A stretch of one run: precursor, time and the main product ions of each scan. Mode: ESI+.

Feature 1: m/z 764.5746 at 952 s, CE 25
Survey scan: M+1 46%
mass/charge, I
102.1283, 999

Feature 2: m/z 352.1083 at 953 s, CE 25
mass/charge, I
102.1283, 999
97.4794, 138
97.4858, 118
103.4243, 58
103.3699, 58
220.6830, 57
94.2774, 57
96.5660, 53

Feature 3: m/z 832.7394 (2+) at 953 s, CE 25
mass/charge, I
561.4893, 999
575.5020, 388
533.4567, 381
535.4695, 355
121.1016, 326
355.0704, 300
547.4689, 283
299.0620, 272
559.4697, 260
537.4884, 256
97.1019, 220
573.4890, 213
339.2865, 195
97.4839, 193

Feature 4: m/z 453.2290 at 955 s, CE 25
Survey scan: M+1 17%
mass/charge, I
102.1282, 999
230.1207, 37
80.9771, 32
230.1418, 31
110.0829, 31
348.7636, 31
282.7550, 29
273.1366, 28
240.8055, 26
378.3741, 24

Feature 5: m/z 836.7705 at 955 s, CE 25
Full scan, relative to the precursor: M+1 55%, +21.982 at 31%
mass/charge, I
184.0735, 999
362.1237, 999
677.4738, 977
458.8538, 952
433.0537, 936
306.7410, 902
142.8351, 890
169.0646, 865
100.9380, 775

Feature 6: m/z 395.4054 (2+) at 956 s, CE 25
mass/charge, I
395.4053, 999
386.8918, 963
387.3937, 294
97.4831, 217
337.8492, 92
715.7055, 60
386.9410, 58
522.5940, 42
512.6407, 40
602.2750, 39
263.0737, 37
335.5056, 37
338.3507, 37
470.6057, 34

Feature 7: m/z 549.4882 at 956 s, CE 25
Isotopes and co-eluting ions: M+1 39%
mass/charge, I
549.4865, 999
95.0861, 427
81.0707, 293
83.0860, 257
109.1017, 231
97.1018, 176
85.1019, 162
123.1172, 153
135.1172, 127
111.1175, 121
121.1018, 116
211.2056, 99
265.2540, 71
137.1327, 46

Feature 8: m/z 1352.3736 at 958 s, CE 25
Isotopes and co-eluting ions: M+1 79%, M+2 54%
mass/charge, I
239.0950, 999
299.0619, 998
355.0701, 821
359.0286, 613
225.0430, 595
167.0556, 449
221.0845, 311
356.0706, 300
149.0451, 290
429.0891, 284
91.0580, 281
300.0625, 269
285.0096, 248
240.0957, 212

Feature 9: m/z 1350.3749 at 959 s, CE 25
mass/charge, I
299.0619, 999
239.0950, 963
355.0700, 901
359.0284, 676
225.0430, 562
167.0556, 402
429.0890, 346
221.0845, 302
91.0580, 260
285.0098, 242
149.0450, 208
415.0369, 180
295.1033, 120
281.0511, 108

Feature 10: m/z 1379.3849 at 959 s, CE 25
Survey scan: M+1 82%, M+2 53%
mass/charge, I
230.0132, 999
506.8233, 845
1052.2906, 788
1186.5697, 782
550.4901, 764
263.1017, 697
218.0816, 689
75.0231, 642

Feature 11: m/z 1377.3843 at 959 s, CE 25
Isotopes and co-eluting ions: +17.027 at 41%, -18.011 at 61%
mass/charge, I
549.4896, 999
757.8818, 859
948.0311, 850
756.0222, 765
280.7889, 679
277.0496, 671
751.1143, 668
416.6877, 666
956.6520, 666
1211.4209, 647
655.1171, 618
169.8219, 616

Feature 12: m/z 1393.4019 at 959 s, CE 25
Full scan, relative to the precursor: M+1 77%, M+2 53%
mass/charge, I
563.4987, 999
922.2473, 838
829.3576, 757
542.9066, 667
397.2968, 661
370.8863, 626
99.9347, 626
540.6915, 610

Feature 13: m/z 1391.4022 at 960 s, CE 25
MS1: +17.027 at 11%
mass/charge, I
97.4790, 999
97.4857, 802
481.9298, 373
418.8249, 360
223.6460, 350
89.1090, 342
108.8217, 336
84.4923, 334
106.4576, 320
82.5242, 298

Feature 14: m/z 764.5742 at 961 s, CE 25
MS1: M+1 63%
mass/charge, I
102.1283, 999

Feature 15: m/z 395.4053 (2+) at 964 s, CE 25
mass/charge, I
395.4053, 999
386.8920, 902
387.3934, 288
337.8499, 80
732.7399, 65
97.4807, 64
522.5974, 38
463.2744, 28
185.8496, 28
78.8938, 27
78.9583, 27
338.3508, 27
108.5634, 26
123.0923, 26

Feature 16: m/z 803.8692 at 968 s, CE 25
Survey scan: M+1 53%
mass/charge, I
803.8694, 999
282.2793, 295
522.5977, 225

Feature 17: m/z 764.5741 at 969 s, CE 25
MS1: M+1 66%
mass/charge, I
102.1282, 999

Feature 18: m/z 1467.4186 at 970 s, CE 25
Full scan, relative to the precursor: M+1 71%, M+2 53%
mass/charge, I
274.9700, 999
911.3167, 455
911.4889, 431
887.9869, 377
288.1146, 356
269.9376, 293
258.9520, 279

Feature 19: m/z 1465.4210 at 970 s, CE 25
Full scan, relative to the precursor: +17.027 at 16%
mass/charge, I
765.8905, 999
1109.5596, 759
525.6679, 743
136.9314, 658

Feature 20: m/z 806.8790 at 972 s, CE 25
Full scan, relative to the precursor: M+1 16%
mass/charge, I
806.8797, 999
283.2821, 117
524.6048, 113
284.2862, 70
282.2811, 59
525.6119, 48
523.6005, 33
148.1671, 18
743.4850, 16
463.2090, 15
752.1149, 15
184.0735, 15
224.8428, 15
101.9665, 14

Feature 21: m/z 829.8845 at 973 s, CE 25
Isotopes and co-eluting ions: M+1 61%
mass/charge, I
829.8848, 999
308.2948, 274
522.5976, 206
570.5475, 62
523.4731, 23
95.0861, 8
225.2221, 7

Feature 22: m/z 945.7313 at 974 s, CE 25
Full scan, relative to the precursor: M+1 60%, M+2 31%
mass/charge, I
945.7269, 999
102.1284, 520
899.7656, 230
765.8317, 183
787.6315, 183
88.1127, 178
428.6868, 157
173.8848, 145
298.1029, 137
356.0122, 137

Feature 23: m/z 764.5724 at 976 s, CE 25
mass/charge, I
102.1282, 999

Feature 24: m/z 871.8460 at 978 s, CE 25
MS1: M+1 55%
mass/charge, I
466.4875, 999
803.6909, 388
184.0733, 369
793.4139, 338
387.9958, 336
570.9672, 332
588.4471, 312
259.1022, 310
272.3008, 305
88.9686, 297
132.9768, 287

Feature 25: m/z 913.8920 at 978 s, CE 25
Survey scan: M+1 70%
mass/charge, I
102.1282, 999
85.1019, 103

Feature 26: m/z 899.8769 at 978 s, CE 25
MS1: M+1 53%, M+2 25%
mass/charge, I
88.1127, 999
580.5382, 23
601.5156, 22
95.0861, 22
109.1015, 21
81.0708, 21
578.5203, 21

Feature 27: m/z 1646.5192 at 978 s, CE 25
mass/charge, I
834.7539, 999
835.7573, 961
592.5298, 130
570.5473, 71
593.5336, 64
92.8623, 57
92.7509, 57
571.5511, 45
545.4524, 36
546.4603, 21
523.4734, 20

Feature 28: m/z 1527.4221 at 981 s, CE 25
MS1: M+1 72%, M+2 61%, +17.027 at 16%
mass/charge, I
97.4821, 999
559.9415, 125
230.4621, 121
234.7728, 111
143.2931, 110
459.2450, 103
108.1309, 93
430.9055, 89
182.7803, 86

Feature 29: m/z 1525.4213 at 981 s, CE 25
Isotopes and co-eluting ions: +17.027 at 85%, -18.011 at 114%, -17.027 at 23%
mass/charge, I
97.4815, 999
903.4446, 326
599.2108, 205
1518.0504, 202
136.2880, 196
110.8603, 187
481.9200, 175
80.7855, 165
191.2779, 155
175.3423, 155

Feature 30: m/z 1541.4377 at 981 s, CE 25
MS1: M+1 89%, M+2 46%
mass/charge, I
97.4836, 999
97.4780, 320
805.5519, 316
1366.8577, 313
935.8365, 294
84.3221, 271
357.9438, 270
92.7934, 260
133.2365, 235

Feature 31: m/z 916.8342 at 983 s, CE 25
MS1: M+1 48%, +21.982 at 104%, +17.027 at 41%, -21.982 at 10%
mass/charge, I
184.0733, 999
634.5456, 322
660.5640, 269
101.8670, 254
101.8612, 213
659.5428, 199
761.9916, 185
308.0641, 184
102.1290, 160
257.9170, 155
277.2152, 140

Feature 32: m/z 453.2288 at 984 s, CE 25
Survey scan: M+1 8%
mass/charge, I
102.1282, 999
97.4797, 54
91.3138, 28
155.0611, 25

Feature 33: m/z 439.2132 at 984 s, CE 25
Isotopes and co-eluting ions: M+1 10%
mass/charge, I
102.1283, 999
88.1127, 385
164.9687, 43
230.7756, 41

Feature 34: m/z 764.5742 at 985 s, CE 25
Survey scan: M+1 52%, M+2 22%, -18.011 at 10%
mass/charge, I
102.1283, 999
746.7762, 98

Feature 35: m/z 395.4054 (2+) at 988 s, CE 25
mass/charge, I
386.8922, 999
395.4053, 830
387.3943, 271
337.8496, 100
522.5949, 55
580.2458, 55
279.7534, 48
732.7522, 47
433.4566, 45
715.7117, 42
100.2738, 39
78.5048, 38
172.8329, 37

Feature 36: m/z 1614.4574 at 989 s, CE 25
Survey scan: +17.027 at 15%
mass/charge, I
97.4839, 999
810.2883, 391
1554.1854, 380
1141.1654, 372
821.0535, 357
1082.6506, 357
1115.4653, 350
1291.1654, 349
440.2378, 344
344.5473, 344
97.4781, 339
698.2141, 337
246.3915, 330
217.0786, 321

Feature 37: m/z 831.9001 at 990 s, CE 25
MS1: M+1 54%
mass/charge, I
831.9005, 999
310.3104, 301
522.5977, 248
548.6113, 6

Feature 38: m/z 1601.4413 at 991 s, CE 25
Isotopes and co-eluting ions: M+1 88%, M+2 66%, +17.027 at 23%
mass/charge, I
97.4817, 999
230.5201, 157
1317.1573, 122
1137.4502, 118
564.7258, 118
1552.1129, 116
208.2256, 104
339.3665, 95
79.4382, 87
82.7238, 85
76.0340, 82

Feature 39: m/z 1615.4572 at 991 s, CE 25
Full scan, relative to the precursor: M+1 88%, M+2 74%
mass/charge, I
97.4851, 999
230.3785, 478
97.4784, 412
870.6724, 322
172.3509, 318
121.0650, 296
247.8388, 294
87.2352, 289
187.5373, 285
313.1996, 284
124.3067, 282
285.2513, 276
111.7956, 271
82.4222, 265

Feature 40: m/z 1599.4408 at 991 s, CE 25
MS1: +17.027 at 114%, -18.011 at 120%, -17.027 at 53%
mass/charge, I
97.4853, 999
97.4795, 749
1490.1810, 650
404.7348, 636
821.5400, 623
1564.9376, 604
932.6891, 595
916.6066, 586
983.3789, 582
306.4973, 579
444.7045, 548
627.4933, 520
289.5441, 510
130.5614, 508

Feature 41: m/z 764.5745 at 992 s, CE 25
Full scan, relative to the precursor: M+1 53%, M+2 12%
mass/charge, I
102.1282, 999
230.2398, 23

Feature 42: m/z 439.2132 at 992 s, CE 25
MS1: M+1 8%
mass/charge, I
102.1282, 999
88.1128, 331
89.0607, 69
224.0085, 52

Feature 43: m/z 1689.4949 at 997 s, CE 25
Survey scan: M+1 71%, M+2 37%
mass/charge, I
855.7413, 999
856.7452, 872
882.7603, 655
881.7567, 646
829.7249, 233
830.7275, 205
97.4843, 142
599.4984, 126
577.5190, 90
573.4861, 89
600.5043, 81
551.5008, 65
95.0826, 57
95.1942, 49

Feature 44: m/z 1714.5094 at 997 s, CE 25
mass/charge, I
882.7601, 999
881.7573, 957
855.7411, 656
856.7455, 648
908.7755, 252
907.7719, 214
577.5186, 128
599.5021, 126
600.5079, 95
625.5193, 86
829.7187, 60
98.0849, 59
97.9733, 48
830.7249, 48

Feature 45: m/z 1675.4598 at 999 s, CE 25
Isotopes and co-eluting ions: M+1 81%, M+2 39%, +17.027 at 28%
mass/charge, I
1568.2416, 999
1119.8842, 980
97.4793, 940
376.1473, 899
82.0512, 873
436.5402, 855
343.4300, 802
580.2108, 795
1188.8555, 787
378.8221, 727

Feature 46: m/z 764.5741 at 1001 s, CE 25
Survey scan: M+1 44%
mass/charge, I
102.1282, 999

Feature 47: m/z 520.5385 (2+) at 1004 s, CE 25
mass/charge, I
520.5389, 999
512.0248, 610
499.0168, 445
512.5267, 239
282.3159, 153
499.5187, 137
758.7581, 126
97.4837, 72
337.8502, 61
379.8878, 52
759.7571, 36
983.0048, 33
350.8589, 30
522.5995, 28

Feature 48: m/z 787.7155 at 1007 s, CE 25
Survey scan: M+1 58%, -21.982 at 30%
mass/charge, I
787.7128, 999
184.0730, 205
395.8360, 46
386.9300, 40
85.1024, 36
368.2567, 36
185.0771, 36
180.9296, 35
143.9300, 33

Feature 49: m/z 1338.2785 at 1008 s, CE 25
mass/charge, I
680.6336, 999
312.2890, 230
681.6377, 36
679.6267, 34
369.3521, 23

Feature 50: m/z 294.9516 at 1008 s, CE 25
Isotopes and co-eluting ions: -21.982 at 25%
mass/charge, I
294.9520, 999
277.2171, 101
139.0683, 77

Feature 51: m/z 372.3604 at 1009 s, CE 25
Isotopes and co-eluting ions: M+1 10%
mass/charge, I
372.3635, 999
95.0860, 197
88.0762, 157
136.1203, 142
96.0895, 131
123.1170, 100
150.1360, 92
162.1358, 92
109.1019, 90
81.0704, 85
217.1861, 83
165.1544, 77
311.2955, 72
226.0354, 72

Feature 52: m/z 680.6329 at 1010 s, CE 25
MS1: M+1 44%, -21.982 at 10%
mass/charge, I
680.6340, 999
312.2892, 507
369.3525, 61
149.1330, 25
95.0860, 22
109.1019, 21
161.1328, 20
224.7800, 19
564.2811, 17
650.8016, 17
81.0709, 17
323.0349, 16
82.0786, 16
224.1933, 16

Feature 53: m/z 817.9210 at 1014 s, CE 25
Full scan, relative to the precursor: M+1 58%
mass/charge, I
817.9214, 999
548.6132, 838
522.5977, 294
296.3313, 207
90.8795, 69

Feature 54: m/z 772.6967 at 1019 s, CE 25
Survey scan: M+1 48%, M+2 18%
mass/charge, I
369.3517, 999
184.0732, 304
161.1325, 154
95.0862, 119
147.1168, 118
233.2276, 115
285.2589, 96
135.1167, 95
100.8499, 93
219.9636, 90
382.4614, 86
441.2374, 86
133.1010, 84
293.0230, 82

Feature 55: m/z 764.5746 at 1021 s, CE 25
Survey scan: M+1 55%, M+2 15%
mass/charge, I
102.1282, 999

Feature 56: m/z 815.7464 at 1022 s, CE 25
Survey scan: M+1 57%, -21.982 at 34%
mass/charge, I
815.7462, 999
537.5223, 23
85.1019, 22
203.9414, 16
559.5069, 11
184.0742, 9
203.9206, 5

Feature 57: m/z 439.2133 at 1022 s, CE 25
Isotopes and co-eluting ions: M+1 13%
mass/charge, I
102.1282, 999
88.1127, 450
240.1531, 60
384.1329, 53

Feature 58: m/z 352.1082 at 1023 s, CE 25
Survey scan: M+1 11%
mass/charge, I
102.1283, 999
97.4834, 114

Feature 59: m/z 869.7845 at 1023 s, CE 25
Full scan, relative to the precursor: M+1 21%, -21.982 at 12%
mass/charge, I
869.7834, 999
580.2914, 46
124.1194, 40
322.9875, 37
800.1808, 35
365.6560, 35
658.0426, 35
704.5030, 34
362.7786, 31

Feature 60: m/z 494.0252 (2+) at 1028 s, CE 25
mass/charge, I
282.3158, 999
472.5036, 837
705.7341, 558
473.0055, 336
327.3731, 274
660.6804, 260
565.6393, 239
353.3712, 222
494.0230, 195
141.1022, 174
706.7402, 136
485.5123, 116
331.8497, 110
283.3190, 107

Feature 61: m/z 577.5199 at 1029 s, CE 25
mass/charge, I
577.5170, 999
85.1020, 474
95.0861, 352
83.0861, 301
81.0707, 286
97.1017, 195
109.1015, 178
135.1171, 132
111.1168, 111
265.2524, 109
121.1014, 107
123.1173, 100
239.2366, 85
137.1324, 82

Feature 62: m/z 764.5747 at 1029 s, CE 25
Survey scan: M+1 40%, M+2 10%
mass/charge, I
102.1283, 999

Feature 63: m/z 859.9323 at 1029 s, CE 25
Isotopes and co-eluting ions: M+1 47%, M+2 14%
mass/charge, I
338.3417, 999
859.9312, 446

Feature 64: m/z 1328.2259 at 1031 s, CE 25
mass/charge, I
675.6045, 999
676.6048, 802
307.2615, 455
907.7035, 259
1099.3278, 256
983.0913, 227
79.0570, 204
186.1879, 198
216.9274, 185

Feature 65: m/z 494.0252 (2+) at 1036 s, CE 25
mass/charge, I
282.3155, 999
472.5043, 939
705.7358, 472
473.0064, 363
327.3733, 274
660.6772, 258
353.3709, 238
141.1026, 143
565.6403, 140
184.1446, 121
706.7344, 117
456.9825, 113
331.8491, 104
97.4798, 97

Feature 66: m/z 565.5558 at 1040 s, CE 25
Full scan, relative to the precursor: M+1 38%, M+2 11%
mass/charge, I
85.1019, 999
565.5513, 659
95.0862, 216
99.1173, 170
109.1022, 104
81.0708, 98
83.0860, 96
97.1016, 90
123.1173, 82
548.6090, 78
461.3052, 71
237.0957, 68
237.1210, 62
116.0633, 51

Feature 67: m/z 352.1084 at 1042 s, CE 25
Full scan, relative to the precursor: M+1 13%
mass/charge, I
102.1283, 999
86.9826, 20

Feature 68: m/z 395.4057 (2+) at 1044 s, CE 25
mass/charge, I
386.8918, 999
395.4050, 886
387.3936, 303
580.2359, 184
337.8491, 92
97.4822, 88
78.6949, 57
466.2934, 55
95.9194, 51
101.4244, 50

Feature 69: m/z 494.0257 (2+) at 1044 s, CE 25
mass/charge, I
282.3158, 999
472.5045, 971
705.7356, 539
327.3737, 313
473.0053, 282
660.6741, 227
494.0244, 221
353.3716, 218
565.6404, 177
485.5103, 119
141.1022, 116
706.7322, 116
331.8498, 115
184.1448, 105

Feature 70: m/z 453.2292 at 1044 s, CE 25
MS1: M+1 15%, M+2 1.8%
mass/charge, I
102.1283, 999

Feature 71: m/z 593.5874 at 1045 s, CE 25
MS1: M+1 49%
mass/charge, I
85.1019, 999
593.5850, 516
99.1174, 134
113.1329, 65
97.1017, 59
83.0863, 50
95.0862, 47
127.1485, 42
81.0708, 40
109.1017, 35
155.1796, 33
141.1640, 31
111.1174, 29
169.1953, 23

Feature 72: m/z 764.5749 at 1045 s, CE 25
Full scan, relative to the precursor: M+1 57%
mass/charge, I
102.1283, 999

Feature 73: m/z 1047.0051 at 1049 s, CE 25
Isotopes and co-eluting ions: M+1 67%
mass/charge, I
102.1283, 999
85.1019, 80

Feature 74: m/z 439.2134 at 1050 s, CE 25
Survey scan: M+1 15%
mass/charge, I
102.1283, 999
88.1128, 330
97.4852, 121
97.4787, 119
362.6114, 70
102.6422, 55
158.7797, 52
89.0602, 50

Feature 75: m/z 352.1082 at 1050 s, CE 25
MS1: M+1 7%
mass/charge, I
102.1283, 999
82.1934, 51
336.4109, 42
329.6266, 36

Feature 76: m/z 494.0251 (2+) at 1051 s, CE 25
mass/charge, I
282.3157, 999
472.5046, 718
705.7355, 568
473.0052, 371
327.3733, 227
565.6398, 203
660.6741, 186
353.3717, 184
494.0270, 182
141.1027, 151
706.7337, 124
283.3187, 116
184.1449, 113
485.5121, 109

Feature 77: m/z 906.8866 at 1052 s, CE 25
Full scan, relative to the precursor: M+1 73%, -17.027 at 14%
mass/charge, I
633.6113, 999
605.5511, 968
385.3208, 795
85.1019, 702
99.1177, 396
577.5257, 384
815.0673, 383
840.5106, 374
110.1361, 295

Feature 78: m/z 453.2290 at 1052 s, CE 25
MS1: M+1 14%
mass/charge, I
102.1283, 999

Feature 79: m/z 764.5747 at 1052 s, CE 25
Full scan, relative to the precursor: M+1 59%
mass/charge, I
102.1283, 999

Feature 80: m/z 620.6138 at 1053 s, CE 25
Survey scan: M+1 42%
mass/charge, I
620.6135, 999
97.4821, 28
155.1552, 8
203.1715, 5

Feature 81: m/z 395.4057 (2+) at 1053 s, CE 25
mass/charge, I
386.8923, 999
395.4060, 820
387.3942, 237
97.4815, 101
337.8507, 80
133.0865, 46
534.9447, 46
662.8508, 44
430.4767, 42
227.6505, 41
224.5012, 40
303.4510, 40
177.8864, 35

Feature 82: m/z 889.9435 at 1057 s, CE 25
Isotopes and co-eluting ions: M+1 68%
mass/charge, I
889.9424, 999
368.3528, 338
340.3211, 211
98.8830, 58
548.6143, 23
98.8758, 16
340.3634, 8
340.2788, 8
100.0401, 8

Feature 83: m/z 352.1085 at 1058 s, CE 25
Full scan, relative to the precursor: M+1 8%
mass/charge, I
102.1282, 999
97.4850, 176
97.4783, 75
230.0388, 61
197.3868, 40
118.3011, 39
203.6766, 37

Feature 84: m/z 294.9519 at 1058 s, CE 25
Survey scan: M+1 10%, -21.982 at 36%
mass/charge, I
294.9518, 999
277.2174, 216
119.0868, 204
95.0863, 184
90.0737, 176
81.0708, 175
151.0370, 155

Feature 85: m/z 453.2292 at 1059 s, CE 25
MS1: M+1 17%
mass/charge, I
102.1283, 999

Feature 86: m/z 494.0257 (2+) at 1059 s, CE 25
mass/charge, I
282.3157, 999
472.5045, 976
705.7334, 614
473.0061, 332
327.3720, 295
660.6769, 273
353.3713, 247
141.1023, 239
565.6426, 220
494.0229, 165
184.1451, 127
97.4793, 126
706.7355, 116
456.9832, 115

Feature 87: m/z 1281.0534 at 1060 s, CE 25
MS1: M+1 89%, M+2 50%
mass/charge, I
580.3433, 999
369.3513, 902
197.0810, 623
161.1329, 428
580.2562, 397
120.1445, 330
227.7750, 293
95.0864, 286
124.1089, 268
335.6682, 257

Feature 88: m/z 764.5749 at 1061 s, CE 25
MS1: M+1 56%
mass/charge, I
102.1283, 999

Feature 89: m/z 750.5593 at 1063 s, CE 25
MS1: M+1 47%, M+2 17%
mass/charge, I
88.1127, 999
580.3002, 58
580.3818, 44
393.7498, 30
164.8400, 29

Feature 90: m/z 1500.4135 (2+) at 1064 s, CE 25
mass/charge, I
239.0951, 999
355.0703, 904
299.0616, 889
359.0286, 517
225.0431, 495
167.0555, 403
429.0894, 326
91.0580, 301
356.0706, 281
221.0845, 224
300.0623, 207
285.0097, 198
240.0960, 185
357.0685, 157

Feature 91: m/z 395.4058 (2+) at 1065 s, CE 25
mass/charge, I
386.8927, 999
395.4054, 857
387.3920, 253
97.4791, 93
97.4844, 89
685.7681, 56
418.9036, 56
397.1695, 56
190.7179, 51
337.8483, 50
220.7193, 50
178.4048, 49
192.3637, 47
169.5866, 46

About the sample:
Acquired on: Thermo Q Exactive Orbitrap
Method: positive ion mode
Run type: pooled QC
This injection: material: Renal cancer cells (RCC4); sample source: Renal cancer cells (RCC4) Factor Value[Ion; chromatography: Reversed phase; ACQUITY UPLC CSH C18 (150 x 2.1mm,1.7um)
Project: Targeted Lipidomic Profiling of STBD1 Knockdown in Clear Cell Renal Carcinoma Cells
Repository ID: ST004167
